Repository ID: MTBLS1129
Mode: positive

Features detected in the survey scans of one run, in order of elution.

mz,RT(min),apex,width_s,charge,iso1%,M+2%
100.510,10.66,3.2e3,5,-,-,-
69.994,10.66,3.1e3,4,-,-,-
127.457,10.66,6.0e3,7,-,-,-
215.927,10.66,5.7e3,3,-,-,-
243.919,10.66,5.2e3,3,-,-,-
68.993,10.67,2.3e4,11,-,-,-
176.971,10.67,1.3e4,27,-,-,-
61.008,10.67,5.0e3,8,-,-,-
154.003,10.67,3.9e3,20,-,-,-
321.895,10.67,3.3e3,3,-,-,-
118.065,10.67,9.2e3,12,-,-,-
376.822,10.67,5.1e3,9,-,-,-
81.521,10.68,1.5e4,8,-,-,-
244.946,10.68,5.2e3,6,-,-,-
112.956,10.68,1.8e4,14,-,-,-
236.939,10.68,6.6e3,10,-,-,-
325.870,10.68,3.4e3,15,-,-,-
372.870,10.69,3.8e3,10,-,-,-
88.509,10.69,4.4e3,10,-,-,-
345.822,10.69,3.1e3,10,1,27,-
260.925,10.70,2.4e4,13,-,-,-
115.978,10.70,2.1e4,10,-,-,-
126.961,10.70,1.5e4,2,-,-,-
237.907,10.70,5.6e3,10,-,-,-
304.892,10.70,4.8e3,12,-,-,-
365.828,10.70,4.1e3,13,-,-,-
298.879,10.70,3.3e3,12,-,-,-
256.941,10.70,8.3e3,9,-,-,-
297.874,10.70,6.5e3,12,-,-,-
82.014,10.70,4.4e3,18,-,-,-
477.775,10.70,3.3e3,9,-,-,-
98.513,10.71,1.6e4,12,-,-,-
363.789,10.71,1.5e4,11,1,13,-
465.752,10.71,5.0e3,12,-,-,-
228.895,10.71,3.9e3,5,-,-,-
227.945,10.71,3.8e3,16,-,-,-
380.799,10.71,3.2e3,8,-,-,-
208.943,10.71,1.6e4,22,1,13,-
90.008,10.71,8.5e3,11,-,-,-
348.824,10.71,6.8e3,13,-,-,-
388.842,10.71,5.8e3,13,1,36,-
305.899,10.72,1.1e4,17,-,-,-
264.873,10.72,7.2e3,12,-,-,-
404.815,10.72,5.7e3,11,-,-,-
202.895,10.72,4.7e3,14,-,-,-
449.780,10.72,4.2e3,8,-,-,-
252.971,10.72,4.0e3,8,-,-,-
246.864,10.72,2.5e4,6,-,-,-
248.900,10.72,2.1e4,13,-,-,-
285.895,10.72,1.3e4,2,-,-,-
72.937,10.72,6.5e3,14,-,-,-
215.927,10.72,5.6e3,9,-,-,-
318.793,10.72,5.4e3,8,-,-,-
320.829,10.73,8.8e3,11,-,-,-
321.898,10.73,3.6e3,19,-,-,-
228.898,10.73,3.6e3,2,-,-,-
218.868,10.73,3.3e3,9,-,-,-
285.892,10.73,1.2e4,7,-,-,-
243.922,10.73,5.7e3,12,-,-,-
269.919,10.73,4.6e3,13,-,-,-
175.535,10.73,4.5e3,17,2,21,-
203.904,10.73,4.0e3,15,-,-,-
332.852,10.73,3.3e3,10,-,-,-
148.976,10.74,5.2e3,19,-,-,-
252.975,10.74,4.1e3,6,-,-,-
157.004,10.74,3.1e3,2,-,-,-
152.995,10.75,6.5e3,22,-,-,-
171.992,10.76,2.1e4,33,-,-,-
199.976,10.77,5.0e3,17,-,-,-
155.991,10.77,8.5e3,16,-,-,-
167.012,10.78,1.5e4,27,-,-,-
244.946,10.78,3.6e3,6,-,-,-
131.971,10.79,8.2e3,15,-,-,-
423.799,10.81,3.3e3,7,-,-,-
252.971,10.81,3.6e3,2,-,-,-
334.871,10.82,7.3e3,12,-,-,-
247.891,10.83,6.2e3,20,-,-,-
318.897,10.83,6.8e3,17,-,-,-
272.919,10.84,4.5e3,3,-,-,-
218.974,10.84,5.2e3,6,-,-,-
234.946,10.84,4.1e3,6,-,-,-
145.955,10.86,3.2e3,23,-,-,-
218.977,10.87,5.1e3,2,-,-,-
261.895,10.88,4.7e3,6,-,-,-
295.879,10.88,3.1e3,10,-,-,-
275.892,10.89,3.5e3,4,-,-,-
257.975,10.90,4.0e3,7,-,-,-
200.995,10.90,2.2e4,25,-,-,-
288.920,10.94,3.6e3,3,-,-,-
219.899,10.94,6.3e3,7,-,-,-
217.994,10.94,3.6e3,10,-,-,-
218.974,10.95,6.6e3,17,-,-,-
336.909,10.95,4.8e3,35,-,-,-
279.907,10.95,3.1e3,3,-,-,-
323.878,10.96,3.3e3,29,-,-,-
236.939,10.97,6.5e3,13,-,-,-
279.092,11.00,6.2e3,40,-,-,-
278.935,11.00,4.0e3,10,-,-,-
316.055,11.00,2.4e4,1,1,9,-
88.954,11.00,2.1e4,3,-,-,-
77.039,11.00,9.1e3,1,-,-,-
100.113,11.00,7.7e3,1,-,-,-
350.835,11.00,6.8e3,2,-,-,-
368.844,11.00,5.0e3,2,-,-,-
461.803,11.00,3.2e3,2,-,-,-
217.994,11.01,4.4e3,2,-,-,-
234.946,11.04,3.5e3,2,-,-,-
236.070,11.04,1.5e4,5,-,-,-
146.980,11.07,3.8e3,4,-,-,-
278.932,11.07,3.7e3,5,-,-,-
259.892,11.09,4.0e3,3,-,-,-
146.976,11.09,4.0e3,39,-,-,-
155.977,11.10,3.6e3,2,-,-,-
236.939,11.10,6.4e3,8,-,-,-
257.979,11.11,6.0e3,19,-,-,-
219.896,11.13,4.7e3,6,-,-,-
217.997,11.14,4.2e3,2,-,-,-
218.977,11.16,5.2e3,2,-,-,-
257.975,11.17,6.5e3,4,-,-,-
218.974,11.21,5.2e3,2,-,-,-
276.899,11.21,3.9e3,3,-,-,-
219.899,11.22,4.1e3,2,-,-,-
236.939,11.23,6.0e3,7,-,-,-
276.895,11.24,4.4e3,16,-,-,-
219.896,11.24,3.9e3,6,-,-,-
254.997,11.29,6.7e3,39,-,-,-
111.983,11.30,3.3e3,13,-,-,-
260.925,11.30,4.9e3,9,-,-,-
276.899,11.30,3.3e3,4,-,-,-
279.092,11.31,5.3e3,3,1,24,-
217.997,11.34,3.7e3,31,-,-,-
273.951,11.35,2.1e4,2,-,-,-
219.005,11.36,4.9e3,17,-,-,-
236.939,11.37,5.3e3,10,-,-,-
279.910,11.39,4.4e3,12,-,-,-
273.951,11.40,2.2e4,2,-,-,-
219.896,11.41,3.7e3,7,-,-,-
278.932,11.42,3.6e3,7,-,-,-
219.899,11.42,3.8e3,9,-,-,-
255.942,11.44,8.6e3,7,-,-,-
260.925,11.44,4.2e3,2,-,-,-
274.961,11.45,3.6e3,28,-,-,-
255.945,11.48,9.2e3,3,-,-,-
88.953,11.50,2.0e4,1,-,-,-
77.039,11.50,1.3e4,2,-,-,-
198.940,11.50,1.2e4,2,-,-,-
188.919,11.50,1.1e4,1,-,-,-
231.909,11.50,8.9e3,5,-,-,-
100.112,11.50,7.3e3,1,-,-,-
368.844,11.50,5.8e3,2,-,-,-
461.808,11.50,3.9e3,2,1,16,-
428.002,11.50,3.3e3,2,-,-,-
192.940,11.50,3.1e3,3,-,-,-
272.933,11.51,3.2e3,20,-,-,-
260.925,11.52,4.3e3,13,-,-,-
255.942,11.53,8.7e3,4,-,-,-
279.092,11.53,5.5e3,10,1,20,-
239.966,11.54,3.1e3,5,-,-,-
236.942,11.54,4.8e3,2,-,-,-
165.046,11.58,3.1e3,51,-,-,-
279.907,11.59,4.0e3,2,-,-,-
257.975,11.61,9.3e3,4,-,-,-
219.899,11.61,3.1e3,3,-,-,-
274.961,11.62,3.7e3,3,-,-,-
279.907,11.63,4.2e3,6,-,-,-
272.933,11.64,3.2e3,9,-,-,-
219.896,11.65,3.3e3,7,-,-,-
278.935,11.65,3.5e3,17,-,-,-
274.965,11.66,4.1e3,5,-,-,-
257.979,11.67,1.0e4,8,-,-,-
231.904,11.70,3.5e3,2,-,-,-
239.966,11.70,3.2e3,9,-,-,-
272.936,11.73,3.3e3,5,-,-,-
236.942,11.74,4.0e3,2,-,-,-
255.945,11.75,8.6e3,4,-,-,-
236.939,11.78,4.4e3,4,-,-,-
220.166,11.78,3.4e3,33,-,-,-
272.933,11.78,3.1e3,5,-,-,-
255.942,11.79,8.5e3,5,-,-,-
257.975,11.82,1.1e4,7,-,-,-
255.945,11.84,9.2e3,8,-,-,-
272.933,11.86,3.4e3,8,-,-,-
236.942,11.89,4.4e3,3,-,-,-
257.979,11.91,1.1e4,9,-,-,-
279.910,11.92,4.1e3,7,-,-,-
231.904,11.93,3.9e3,4,-,-,-
